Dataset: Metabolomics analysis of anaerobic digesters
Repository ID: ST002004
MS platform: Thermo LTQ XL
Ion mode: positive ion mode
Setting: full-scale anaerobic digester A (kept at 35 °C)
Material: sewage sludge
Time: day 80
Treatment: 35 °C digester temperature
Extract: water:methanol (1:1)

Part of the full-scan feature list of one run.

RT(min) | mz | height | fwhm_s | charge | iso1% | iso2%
7.52 | 124.086 | 1.2e4 | 7 | - | - | -
7.54 | 737.565 | 1.2e5 | 35 | 1 | 44 | -
7.54 | 286.119 | 2.6e4 | 7 | - | - | -
7.54 | 698.484 | 2.4e4 | 11 | - | - | -
7.54 | 114.091 | 2.1e4 | 43 | - | - | -
7.54 | 286.107 | 1.5e4 | 14 | - | - | -
7.54 | 287.146 | 1.4e4 | 18 | - | - | -
7.55 | 361.229 | 4.8e4 | 13 | - | - | -
7.55 | 753.435 | 3.6e4 | 22 | - | - | -
7.55 | 704.502 | 1.9e4 | 23 | - | - | -
7.55 | 163.968 | 8.5e3 | 7 | - | - | -
7.57 | 164.106 | 2.8e4 | 15 | - | - | -
7.57 | 326.067 | 1.4e4 | 16 | - | - | -
7.57 | 199.180 | 1.2e4 | 21 | - | - | -
7.58 | 64.015 | 3.0e5 | 57 | - | - | -
7.58 | 164.107 | 3.0e4 | 19 | - | - | -
7.58 | 372.347 | 8.8e3 | 6 | - | - | -
7.60 | 79.989 | 3.4e5 | 21 | - | - | -
7.60 | 197.165 | 8.7e3 | 18 | - | - | -
7.63 | 104.992 | 1.7e4 | 41 | - | - | -
7.63 | 378.321 | 1.5e4 | 14 | - | - | -
7.63 | 204.141 | 1.1e4 | 12 | - | - | -
7.64 | 164.106 | 2.1e4 | 4 | - | - | -
7.66 | 165.109 | 9.5e4 | 8 | - | - | -
7.67 | 696.437 | 2.4e4 | 20 | - | - | -
7.67 | 717.366 | 1.3e4 | 14 | 1 | 64 | -
7.67 | 380.254 | 1.1e4 | 7 | - | - | -
7.69 | 164.106 | 3.6e4 | 7 | - | - | -
7.69 | 155.154 | 3.6e4 | 14 | - | - | -
7.69 | 247.209 | 1.9e4 | 33 | - | - | -
7.69 | 207.159 | 8.5e3 | 4 | - | - | -
7.70 | 164.103 | 1.2e4 | 18 | - | - | -
7.70 | 358.367 | 8.5e3 | 16 | - | - | -
7.72 | 161.107 | 1.3e4 | 6 | - | - | -
7.72 | 146.980 | 1.0e4 | 16 | - | - | -
7.75 | 64.015 | 3.5e5 | 4 | - | - | -
7.75 | 286.122 | 1.0e4 | 9 | - | - | -
7.75 | 243.287 | 9.9e3 | 21 | - | - | -
7.75 | 482.404 | 9.1e3 | 25 | - | - | -
7.75 | 459.350 | 8.0e3 | 9 | - | - | -
7.75 | 251.069 | 7.9e3 | 6 | - | - | -
7.76 | 246.206 | 1.3e5 | 30 | - | - | -
7.76 | 370.179 | 2.9e4 | 5 | - | - | -
7.76 | 325.072 | 1.2e4 | 47 | - | - | -
7.76 | 668.406 | 1.2e4 | 16 | - | - | -
7.78 | 260.221 | 1.1e4 | 24 | - | - | -
7.78 | 164.079 | 9.7e3 | 11 | - | - | -
7.78 | 382.028 | 9.1e3 | 18 | - | - | -
7.79 | 268.097 | 2.1e4 | 25 | - | - | -
7.79 | 389.713 | 1.4e4 | 18 | - | - | -
7.79 | 158.153 | 9.0e3 | 7 | - | - | -
7.81 | 344.254 | 2.1e4 | 14 | - | - | -
7.81 | 247.143 | 1.3e4 | 7 | - | - | -
7.81 | 117.113 | 1.2e4 | 13 | - | - | -
7.82 | 740.465 | 1.9e4 | 12 | - | - | -
7.82 | 718.472 | 1.5e4 | 8 | - | - | -
7.84 | 164.113 | 4.7e4 | 16 | 1 | 12 | -
7.84 | 286.107 | 1.8e4 | 9 | - | - | -
7.84 | 69.044 | 9.5e3 | 27 | - | - | -
7.85 | 379.248 | 2.8e4 | 10 | 2 | 63 | -
7.85 | 326.067 | 1.0e4 | 18 | - | - | -
7.85 | 281.116 | 8.9e3 | 14 | - | - | -
7.85 | 207.159 | 8.6e3 | 8 | - | - | -
7.85 | 167.110 | 8.1e3 | 12 | - | - | -
7.87 | 411.321 | 9.8e3 | 20 | - | - | -
7.88 | 59.061 | 8.6e3 | 9 | - | - | -
7.90 | 101.069 | 1.8e4 | 8 | - | - | -
7.91 | 81.987 | 2.1e4 | 30 | - | - | -
7.91 | 117.113 | 1.9e4 | 15 | - | - | -
7.91 | 267.171 | 8.6e3 | 13 | - | - | -
7.93 | 265.154 | 1.3e4 | 23 | - | - | -
7.93 | 114.091 | 1.3e4 | 4 | - | - | -
7.93 | 329.153 | 1.1e4 | 4 | - | - | -
7.93 | 105.042 | 1.1e4 | 12 | - | - | -
7.94 | 287.116 | 1.0e5 | 44 | - | - | -
7.94 | 263.142 | 1.7e4 | 20 | - | - | -
7.94 | 59.059 | 1.7e4 | 11 | - | - | -
7.94 | 124.086 | 1.4e4 | 28 | - | - | -
7.94 | 225.134 | 1.2e4 | 22 | - | - | -
7.94 | 111.091 | 1.1e4 | 17 | - | - | -
7.94 | 422.191 | 1.1e4 | 9 | - | - | -
7.94 | 194.604 | 7.4e3 | 34 | - | - | -
7.96 | 391.284 | 9.8e3 | 12 | - | - | -
7.96 | 218.033 | 8.4e3 | 19 | - | - | -
7.96 | 171.068 | 7.8e3 | 15 | - | - | -
7.97 | 64.015 | 3.4e5 | 4 | - | - | -
7.97 | 114.091 | 1.8e4 | 29 | - | - | -
7.97 | 286.121 | 1.7e4 | 35 | - | - | -
7.97 | 392.747 | 1.1e4 | 11 | - | - | -
7.97 | 784.492 | 1.1e4 | 13 | - | - | -
7.97 | 712.432 | 8.9e3 | 13 | - | - | -
7.97 | 102.068 | 8.7e3 | 8 | - | - | -
7.99 | 401.261 | 5.2e4 | 10 | 2 | 66 | -
7.99 | 411.726 | 2.0e4 | 12 | 2 | 41 | -
7.99 | 178.125 | 1.8e4 | 32 | - | - | -
7.99 | 178.122 | 1.5e4 | 26 | - | - | -
8.00 | 180.138 | 2.3e4 | 4 | - | - | -
8.00 | 95.060 | 1.3e4 | 13 | - | - | -
8.02 | 164.115 | 2.0e4 | 24 | - | - | -
8.02 | 123.088 | 1.1e4 | 13 | - | - | -
8.02 | 207.159 | 8.9e3 | 32 | - | - | -
8.02 | 459.351 | 7.4e3 | 12 | - | - | -
8.03 | 387.245 | 1.3e4 | 6 | - | - | -
8.05 | 245.186 | 1.4e5 | 13 | 1 | 11 | -
8.05 | 453.342 | 8.6e4 | 9 | 2 | 57 | -
8.05 | 472.316 | 6.1e4 | 10 | 2 | 46 | -
8.05 | 243.287 | 1.1e4 | 22 | - | - | -
8.05 | 500.379 | 9.9e3 | 13 | - | - | -
8.05 | 464.333 | 9.5e3 | 8 | 2 | 87 | -
8.06 | 64.015 | 3.4e5 | 6 | - | - | -
8.06 | 483.310 | 1.9e4 | 5 | - | - | -
8.06 | 268.098 | 1.1e4 | 9 | - | - | -
8.08 | 475.325 | 2.0e4 | 12 | - | - | -
8.09 | 146.980 | 1.1e4 | 14 | - | - | -
8.09 | 100.112 | 1.0e4 | 32 | - | - | -
8.09 | 146.094 | 9.8e3 | 8 | - | - | -
8.09 | 199.180 | 8.3e3 | 12 | - | - | -
8.11 | 423.275 | 6.4e4 | 10 | 2 | 38 | -
8.11 | 192.141 | 3.7e4 | 31 | - | - | -
8.11 | 433.739 | 2.1e4 | 19 | 2 | 77 | -
8.11 | 164.171 | 1.3e4 | 53 | - | - | -
8.11 | 138.091 | 1.2e4 | 7 | - | - | -
8.11 | 507.328 | 1.1e4 | 14 | - | - | -
8.11 | 444.202 | 9.0e3 | 5 | - | - | -
8.12 | 326.067 | 1.3e4 | 40 | - | - | -
8.12 | 409.760 | 8.5e3 | 7 | - | - | -
8.12 | 124.088 | 8.1e3 | 18 | - | - | -
8.12 | 275.277 | 7.6e3 | 22 | - | - | -
8.13 | 424.326 | 9.3e3 | 5 | - | - | -
8.13 | 150.094 | 7.4e3 | 11 | - | - | -
8.15 | 124.094 | 1.0e5 | 11 | - | - | -
8.15 | 325.072 | 1.4e4 | 17 | - | - | -
8.15 | 295.165 | 1.3e4 | 18 | - | - | -
8.15 | 81.044 | 9.5e3 | 45 | - | - | -
8.15 | 400.254 | 8.4e3 | 8 | - | - | -
8.15 | 123.131 | 8.1e3 | 14 | - | - | -
8.15 | 415.291 | 7.8e3 | 31 | - | - | -
8.15 | 123.052 | 7.4e3 | 11 | - | - | -
8.16 | 109.076 | 2.3e4 | 15 | - | - | -
8.16 | 107.055 | 8.7e3 | 11 | - | - | -
8.16 | 387.246 | 7.5e3 | 8 | - | - | -
8.18 | 64.015 | 3.7e5 | 12 | - | - | -
8.18 | 192.141 | 3.3e4 | 5 | - | - | -
8.18 | 268.096 | 2.4e4 | 7 | - | - | -
8.18 | 81.987 | 2.4e4 | 7 | - | - | -
8.18 | 441.307 | 1.1e4 | 6 | - | - | -
8.19 | 346.233 | 1.0e4 | 11 | - | - | -
8.19 | 391.284 | 9.3e3 | 7 | - | - | -
8.21 | 455.752 | 2.8e4 | 12 | 2 | 46 | -
8.21 | 97.076 | 9.8e3 | 32 | - | - | -
8.22 | 445.288 | 6.4e4 | 10 | 2 | 35 | -
8.22 | 202.180 | 4.1e4 | 12 | 1 | 19 | -
8.22 | 316.222 | 1.5e4 | 11 | - | - | -
8.22 | 419.724 | 1.1e4 | 14 | - | - | -
8.22 | 182.031 | 8.4e3 | 8 | - | - | -
8.22 | 87.091 | 8.4e3 | 17 | - | - | -
8.22 | 456.804 | 8.1e3 | 8 | - | - | -
8.22 | 471.809 | 7.5e3 | 4 | - | - | -
8.24 | 330.239 | 1.5e4 | 10 | - | - | -
8.24 | 105.042 | 1.4e4 | 15 | - | - | -
8.24 | 466.217 | 8.0e3 | 8 | - | - | -
8.25 | 463.302 | 1.9e4 | 23 | - | - | -
8.25 | 114.091 | 1.6e4 | 43 | - | - | -
8.25 | 249.126 | 9.1e3 | 6 | - | - | -
8.25 | 98.975 | 8.8e3 | 20 | - | - | -
8.27 | 118.086 | 6.0e4 | 31 | - | - | -
8.27 | 359.734 | 9.4e3 | 7 | - | - | -
8.28 | 488.230 | 1.0e4 | 16 | - | - | -
8.28 | 83.060 | 9.7e3 | 22 | - | - | -
8.28 | 204.994 | 9.0e3 | 9 | - | - | -
8.30 | 409.259 | 2.0e4 | 17 | - | - | -
8.30 | 237.123 | 1.3e4 | 16 | - | - | -
8.30 | 478.266 | 1.3e4 | 16 | - | - | -
8.31 | 165.109 | 1.7e5 | 36 | - | - | -
8.31 | 467.300 | 3.8e4 | 13 | 2 | 72 | -
8.31 | 82.970 | 8.7e3 | 12 | - | - | -
8.33 | 350.068 | 5.5e4 | 28 | - | - | -
8.33 | 445.289 | 2.0e4 | 8 | - | - | -
8.33 | 164.115 | 1.7e4 | 9 | - | - | -
8.33 | 222.004 | 1.2e4 | 14 | - | - | -
8.33 | 164.079 | 8.9e3 | 29 | - | - | -
8.34 | 477.766 | 2.6e4 | 8 | - | - | -
8.34 | 146.093 | 1.4e4 | 13 | - | - | -
8.34 | 463.304 | 1.2e4 | 16 | - | - | -
8.34 | 96.922 | 1.1e4 | 12 | - | - | -
8.34 | 441.737 | 1.1e4 | 22 | - | - | -
8.34 | 422.266 | 9.8e3 | 13 | - | - | -
8.36 | 333.042 | 7.7e4 | 28 | - | - | -
8.36 | 286.120 | 2.3e4 | 13 | - | - | -
8.36 | 685.485 | 9.7e3 | 10 | - | - | -
8.37 | 118.086 | 3.8e4 | 8 | - | - | -
8.37 | 286.107 | 2.2e4 | 11 | - | - | -
8.39 | 64.015 | 3.7e5 | 3 | - | - | -
8.39 | 431.272 | 2.1e4 | 22 | - | - | -
8.39 | 510.242 | 1.1e4 | 12 | - | - | -
8.39 | 306.263 | 9.9e3 | 89 | - | - | -
8.39 | 123.087 | 8.1e3 | 11 | - | - | -
8.39 | 126.127 | 8.0e3 | 9 | - | - | -
8.39 | 155.087 | 7.8e3 | 15 | - | - | -
8.39 | 95.060 | 7.5e3 | 18 | - | - | -
8.39 | 146.980 | 7.4e3 | 13 | - | - | -
8.40 | 60.044 | 3.2e5 | 5 | - | - | -
8.40 | 330.263 | 1.0e4 | 7 | - | - | -
8.42 | 165.109 | 1.4e5 | 14 | - | - | -
8.42 | 178.125 | 1.6e4 | 22 | - | - | -
8.43 | 102.074 | 1.5e4 | 10 | - | - | -
8.43 | 56.049 | 8.3e3 | 14 | - | - | -
8.45 | 231.170 | 1.2e5 | 15 | 1 | 13 | -
8.45 | 164.115 | 3.9e4 | 12 | - | - | -
8.45 | 97.076 | 8.2e3 | 16 | - | - | -
8.46 | 489.314 | 5.4e4 | 11 | 2 | 48 | -
8.46 | 499.778 | 2.8e4 | 12 | - | - | -
8.46 | 332.218 | 1.6e4 | 35 | - | - | -
8.46 | 253.085 | 1.6e4 | 43 | - | - | -
8.46 | 205.097 | 1.5e4 | 12 | - | - | -
8.46 | 309.098 | 1.0e4 | 9 | - | - | -
8.46 | 491.791 | 7.3e3 | 8 | - | - | -
8.48 | 346.234 | 9.4e3 | 13 | - | - | -
8.48 | 355.024 | 8.3e3 | 22 | - | - | -
8.49 | 314.280 | 1.2e4 | 7 | - | - | -
8.49 | 249.126 | 8.7e3 | 4 | - | - | -
8.49 | 372.347 | 8.0e3 | 8 | - | - | -
8.51 | 105.042 | 1.4e4 | 9 | - | - | -
8.51 | 463.750 | 1.2e4 | 12 | - | - | -
8.51 | 114.091 | 1.1e4 | 15 | - | - | -
8.51 | 302.305 | 9.0e3 | 8 | - | - | -
8.52 | 105.042 | 1.8e4 | 32 | - | - | -
8.52 | 164.116 | 1.5e4 | 7 | - | - | -
8.52 | 500.280 | 1.4e4 | 18 | - | - | -
8.52 | 419.278 | 1.2e4 | 13 | - | - | -
8.52 | 273.030 | 8.7e3 | 32 | - | - | -
8.54 | 453.285 | 1.9e4 | 16 | 2 | 80 | -
8.54 | 254.157 | 9.2e3 | 38 | - | - | -
8.54 | 164.100 | 7.4e3 | 15 | - | - | -
8.55 | 511.828 | 2.4e4 | 16 | - | - | -
8.55 | 521.791 | 2.3e4 | 8 | - | - | -
8.55 | 370.998 | 1.7e4 | 30 | - | - | -
8.55 | 146.094 | 1.1e4 | 16 | - | - | -
8.55 | 335.038 | 9.4e3 | 10 | - | - | -
8.57 | 309.098 | 1.4e4 | 9 | - | - | -
8.57 | 107.055 | 1.0e4 | 40 | - | - | -
8.58 | 166.086 | 7.2e4 | 13 | - | - | -
8.58 | 325.072 | 1.2e4 | 15 | - | - | -
8.60 | 511.326 | 3.5e4 | 17 | - | - | -
8.60 | 485.763 | 1.1e4 | 9 | 2 | 61 | -
8.60 | 475.800 | 1.1e4 | 18 | - | - | -
8.61 | 532.255 | 1.5e4 | 12 | - | - | -
8.61 | 522.293 | 1.0e4 | 12 | - | - | -
8.63 | 60.044 | 3.4e5 | 11 | 1 | 1 | -
8.63 | 507.776 | 1.7e4 | 16 | - | - | -
8.63 | 288.117 | 1.4e4 | 36 | - | - | -
8.63 | 279.159 | 1.1e4 | 9 | - | - | -
8.63 | 488.307 | 8.1e3 | 10 | - | - | -
8.63 | 482.405 | 7.6e3 | 12 | - | - | -
8.64 | 475.298 | 2.1e4 | 15 | - | - | -
8.64 | 96.921 | 1.2e4 | 46 | - | - | -
8.64 | 496.227 | 8.3e3 | 7 | - | - | -
8.64 | 114.893 | 7.9e3 | 12 | - | - | -
8.66 | 59.059 | 4.5e4 | 4 | - | - | -
8.66 | 533.339 | 3.0e4 | 9 | - | - | -
8.66 | 302.207 | 2.2e4 | 8 | - | - | -
8.66 | 316.223 | 2.1e4 | 11 | - | - | -
8.67 | 165.109 | 5.6e4 | 5 | - | - | -
8.67 | 455.347 | 2.1e4 | 55 | - | - | -
8.67 | 497.311 | 2.0e4 | 14 | 2 | 51 | -
8.67 | 543.804 | 1.9e4 | 10 | 2 | 46 | -
8.67 | 130.097 | 9.9e3 | 10 | - | - | -
8.69 | 60.044 | 3.2e5 | 9 | - | - | -
8.69 | 136.940 | 4.3e4 | 36 | - | - | -
8.69 | 81.987 | 2.7e4 | 24 | - | - | -
8.69 | 81.044 | 8.9e3 | 6 | - | - | -
8.70 | 533.842 | 1.7e4 | 20 | 2 | 47 | -
8.70 | 178.125 | 1.4e4 | 15 | - | - | -
8.70 | 554.270 | 1.0e4 | 16 | - | - | -
8.70 | 267.172 | 8.1e3 | 23 | - | - | -
8.70 | 158.153 | 7.4e3 | 12 | - | - | -
8.72 | 126.021 | 2.8e4 | 32 | - | - | -
8.73 | 576.282 | 1.0e4 | 13 | - | - | -
8.76 | 165.109 | 6.4e4 | 4 | - | - | -
8.76 | 164.106 | 1.9e4 | 7 | - | - | -
8.76 | 318.202 | 1.3e4 | 20 | - | - | -
8.76 | 143.048 | 9.6e3 | 35 | - | - | -
8.78 | 153.032 | 1.8e4 | 22 | - | - | -
8.78 | 316.223 | 1.4e4 | 7 | - | - | -
8.79 | 519.323 | 2.2e4 | 7 | - | - | -
8.79 | 266.156 | 1.6e4 | 40 | - | - | -
8.81 | 74.096 | 1.0e5 | 32 | - | - | -
8.81 | 165.109 | 7.0e4 | 4 | - | - | -
8.81 | 118.086 | 3.2e4 | 13 | - | - | -
8.81 | 566.319 | 1.2e4 | 10 | - | - | -
8.82 | 555.353 | 3.6e4 | 9 | 2 | 57 | -
8.82 | 182.031 | 1.4e4 | 24 | - | - | -
8.82 | 79.029 | 7.8e3 | 9 | - | - | -
8.84 | 192.141 | 4.3e4 | 38 | 1 | 14 | -
8.84 | 60.055 | 2.0e4 | 9 | - | - | -
8.84 | 507.328 | 1.2e4 | 65 | - | - | -
8.84 | 598.295 | 9.4e3 | 22 | - | - | -
8.84 | 129.102 | 8.3e3 | 22 | - | - | -
8.85 | 86.096 | 1.0e4 | 8 | - | - | -
8.85 | 294.929 | 8.4e3 | 6 | - | - | -
8.85 | 65.019 | 8.2e3 | 13 | - | - | -
8.85 | 73.076 | 7.5e3 | 20 | - | - | -
8.87 | 112.896 | 1.9e4 | 13 | - | - | -
8.87 | 565.818 | 1.8e4 | 18 | - | - | -
8.87 | 499.373 | 1.2e4 | 24 | - | - | -
8.87 | 588.332 | 1.2e4 | 14 | - | - | -
8.87 | 391.284 | 9.3e3 | 8 | - | - | -
8.88 | 60.044 | 3.1e5 | 8 | - | - | -
8.88 | 132.101 | 3.0e5 | 6 | 1 | 3 | -
8.88 | 235.074 | 4.6e4 | 67 | - | - | -
8.88 | 217.154 | 3.2e4 | 10 | - | - | -
8.88 | 81.987 | 2.9e4 | 9 | - | - | -
8.88 | 86.096 | 1.7e4 | 14 | - | - | -
8.88 | 286.106 | 1.7e4 | 13 | - | - | -
8.88 | 204.995 | 1.1e4 | 38 | - | - | -
8.88 | 530.290 | 8.0e3 | 9 | - | - | -
8.90 | 178.125 | 1.9e4 | 10 | - | - | -
8.90 | 146.094 | 1.5e4 | 8 | - | - | -
8.90 | 519.825 | 1.4e4 | 13 | - | - | -
8.90 | 359.228 | 1.3e4 | 17 | - | - | -
8.90 | 60.349 | 8.9e3 | 84 | - | - | -
8.90 | 194.599 | 8.4e3 | 33 | - | - | -
8.91 | 165.109 | 6.9e4 | 7 | - | - | -
8.91 | 541.337 | 1.8e4 | 9 | - | - | -
8.91 | 237.123 | 1.0e4 | 7 | - | - | -
8.91 | 382.028 | 8.7e3 | 13 | - | - | -
8.93 | 577.365 | 3.0e4 | 9 | 2 | 57 | -
8.93 | 270.094 | 9.2e3 | 10 | - | - | -
8.94 | 164.114 | 2.6e4 | 4 | - | - | -
8.94 | 96.921 | 1.5e4 | 13 | - | - | -
8.96 | 551.801 | 1.1e4 | 12 | - | - | -
8.97 | 60.044 | 3.4e5 | 6 | - | - | -
8.97 | 268.097 | 2.8e4 | 20 | - | - | -
8.97 | 286.120 | 2.5e4 | 12 | - | - | -
8.97 | 302.207 | 2.2e4 | 24 | - | - | -
8.97 | 587.831 | 2.2e4 | 11 | - | - | -
8.97 | 532.333 | 1.0e4 | 9 | - | - | -
8.97 | 499.373 | 9.1e3 | 24 | - | - | -
8.99 | 326.068 | 1.8e4 | 16 | - | - | -
8.99 | 325.072 | 1.6e4 | 27 | - | - | -
8.99 | 541.838 | 9.4e3 | 13 | - | - | -
8.99 | 165.965 | 8.2e3 | 12 | - | - | -
9.00 | 600.382 | 1.1e4 | 13 | - | - | -
9.02 | 288.191 | 1.2e4 | 23 | - | - | -
9.02 | 289.112 | 1.0e4 | 22 | - | - | -
9.02 | 286.097 | 9.2e3 | 5 | - | - | -
9.02 | 584.279 | 7.3e3 | 8 | - | - | -
9.03 | 563.350 | 1.5e4 | 20 | 2 | 82 | -
9.05 | 140.001 | 2.2e5 | 40 | - | - | -
9.05 | 573.815 | 1.1e4 | 9 | - | - | -
9.06 | 165.109 | 4.8e4 | 4 | - | - | -
9.06 | 233.149 | 3.9e4 | 15 | - | - | -
9.06 | 599.379 | 2.3e4 | 14 | 2 | 86 | -
9.06 | 105.042 | 1.2e4 | 6 | - | - | -
9.06 | 310.091 | 1.0e4 | 22 | - | - | -
9.08 | 609.844 | 1.7e4 | 13 | 2 | 67 | -
9.08 | 273.030 | 1.1e4 | 10 | - | - | -
9.09 | 114.091 | 1.5e4 | 36 | - | - | -
9.09 | 309.098 | 1.4e4 | 30 | - | - | -
9.09 | 612.321 | 9.3e3 | 8 | - | - | -
9.09 | 81.044 | 9.0e3 | 29 | - | - | -
9.09 | 345.169 | 8.7e3 | 8 | - | - | -
9.11 | 60.044 | 3.2e5 | 5 | - | - | -
9.11 | 162.148 | 1.5e4 | 8 | - | - | -
9.14 | 158.012 | 2.5e4 | 45 | - | - | -
9.14 | 585.362 | 1.3e4 | 16 | - | - | -
9.14 | 59.066 | 1.0e4 | 11 | - | - | -
9.14 | 642.824 | 8.8e3 | 7 | - | - | -
9.15 | 268.097 | 3.0e4 | 18 | - | - | -
9.15 | 621.393 | 2.3e4 | 12 | - | - | -
9.15 | 60.057 | 1.6e4 | 32 | - | - | -
9.15 | 288.117 | 1.5e4 | 17 | - | - | -
9.15 | 318.202 | 8.7e3 | 13 | - | - | -
9.17 | 631.857 | 1.8e4 | 13 | - | - | -
9.17 | 170.146 | 7.4e3 | 17 | - | - | -
9.18 | 158.996 | 8.5e4 | 57 | - | - | -
9.18 | 86.096 | 1.4e4 | 16 | - | - | -
9.21 | 268.103 | 1.7e4 | 13 | - | - | -
9.21 | 155.087 | 1.5e4 | 17 | - | - | -
9.21 | 165.013 | 1.0e4 | 40 | - | - | -
9.23 | 60.044 | 3.2e5 | 12 | - | - | -
9.23 | 181.028 | 1.8e5 | 83 | - | - | -
9.23 | 117.113 | 7.5e4 | 26 | - | - | -
9.23 | 153.090 | 4.0e4 | 23 | - | - | -
9.23 | 333.042 | 2.7e4 | 13 | - | - | -
9.23 | 182.081 | 2.3e4 | 10 | - | - | -
9.23 | 96.921 | 1.8e4 | 13 | - | - | -
9.23 | 275.110 | 1.5e4 | 13 | - | - | -
9.23 | 114.091 | 1.2e4 | 9 | - | - | -
9.23 | 585.866 | 9.0e3 | 7 | - | - | -
9.24 | 136.940 | 1.7e5 | 18 | - | - | -
9.24 | 112.895 | 2.1e4 | 42 | - | - | -
9.24 | 179.035 | 1.8e4 | 13 | - | - | -
9.24 | 241.049 | 1.1e4 | 51 | - | - | -
9.24 | 382.028 | 9.5e3 | 23 | - | - | -
9.24 | 642.322 | 9.5e3 | 19 | - | - | -
9.24 | 77.071 | 7.6e3 | 6 | - | - | -
9.26 | 206.046 | 1.7e4 | 12 | - | - | -
9.26 | 411.321 | 1.5e4 | 22 | - | - | -
9.26 | 595.828 | 1.3e4 | 13 | - | - | -
